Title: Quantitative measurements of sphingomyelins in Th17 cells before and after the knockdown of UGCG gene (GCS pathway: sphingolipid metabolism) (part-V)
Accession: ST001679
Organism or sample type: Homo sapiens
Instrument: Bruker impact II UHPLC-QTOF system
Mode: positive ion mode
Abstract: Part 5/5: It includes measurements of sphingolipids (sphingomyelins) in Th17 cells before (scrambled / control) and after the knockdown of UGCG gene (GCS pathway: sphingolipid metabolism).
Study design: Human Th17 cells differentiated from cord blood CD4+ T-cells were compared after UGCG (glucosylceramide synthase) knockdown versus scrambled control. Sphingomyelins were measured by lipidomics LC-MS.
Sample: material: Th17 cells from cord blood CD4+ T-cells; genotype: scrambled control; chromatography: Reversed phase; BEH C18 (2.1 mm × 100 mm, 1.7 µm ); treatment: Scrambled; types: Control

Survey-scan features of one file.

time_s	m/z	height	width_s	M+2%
503	829.663	1.3e4	6	22
504	808.733	1.2e4	7	-
505	921.723	2.8e4	6	28
505	601.514	1.7e4	8	-
506	900.794	3.8e4	6	21
506	747.621	2.2e4	4	21
506	731.647	1.3e4	4	13
506	895.708	6.1e4	6	26
506	453.427	1.7e4	4	-
507	874.779	1.0e5	6	19
507	575.499	2.9e4	8	-
507	879.734	2.1e4	7	21
508	869.693	1.4e5	6	23
508	848.764	2.9e5	6	18
508	853.719	5.6e4	6	18
509	893.658	2.3e4	6	64
510	822.749	4.7e5	5	17
510	867.643	3.7e4	5	57
511	843.678	2.0e5	5	21
511	827.704	9.0e4	5	17
513	796.733	2.9e5	4	15
514	817.662	1.4e5	4	21
514	801.688	5.5e4	4	16
518	836.764	1.5e4	7	22
518	857.694	1.3e4	5	23
519	923.739	5.4e4	6	26
520	902.810	7.3e4	6	22
520	907.766	1.8e4	6	22
521	810.749	1.6e4	7	17
522	876.795	2.2e5	5	19
522	897.724	1.2e5	5	25
522	881.751	5.0e4	5	19
522	921.690	1.6e4	5	63
525	855.735	8.4e4	5	17
525	895.674	2.8e4	5	58
526	850.780	4.4e5	5	18
526	871.709	2.0e5	5	24
530	824.765	3.3e5	4	17
530	845.694	1.7e5	5	22
530	829.720	6.1e4	4	16
534	829.701	2.6e4	6	22
534	813.726	1.2e4	7	21
538	537.520	2.8e4	5	9
538	803.684	2.9e4	4	19
538	450.243	2.2e4	411	51
538	509.489	2.1e4	4	7
538	787.710	1.7e4	4	16
539	904.826	1.0e5	5	20
539	925.755	6.6e4	5	26
539	909.782	2.6e4	5	22
540	369.349	7.5e4	5	6
543	878.811	1.3e5	5	18
543	899.740	9.4e4	5	24
543	883.766	3.3e4	5	20
547	852.796	1.3e5	4	18
548	873.725	1.0e5	5	22
548	857.751	3.0e4	5	19
552	563.536	1.6e4	5	-
553	857.731	2.8e4	5	25
553	841.756	1.2e4	5	17
558	537.520	5.0e4	4	7
558	831.715	4.9e4	4	22
558	815.740	2.0e4	4	18
562	906.842	2.3e4	5	23
562	927.771	2.5e4	5	25
568	901.755	3.0e4	5	23
568	880.827	2.8e4	5	17
580	859.745	1.6e4	4	24
580	565.551	1.2e4	5	9
645	235.911	1.6e4	424	-
843	233.913	1.7e4	415	-
907	328.264	2.1e5	432	-
908	256.297	1.5e4	509	-
908	426.277	3.1e4	363	13
909	226.950	2.1e4	3	-
910	410.303	4.2e4	380	7
910	790.556	1.3e4	4	13
920	229.892	1.2e4	7	-
921	252.908	2.2e4	7	96
921	231.890	1.1e4	8	-
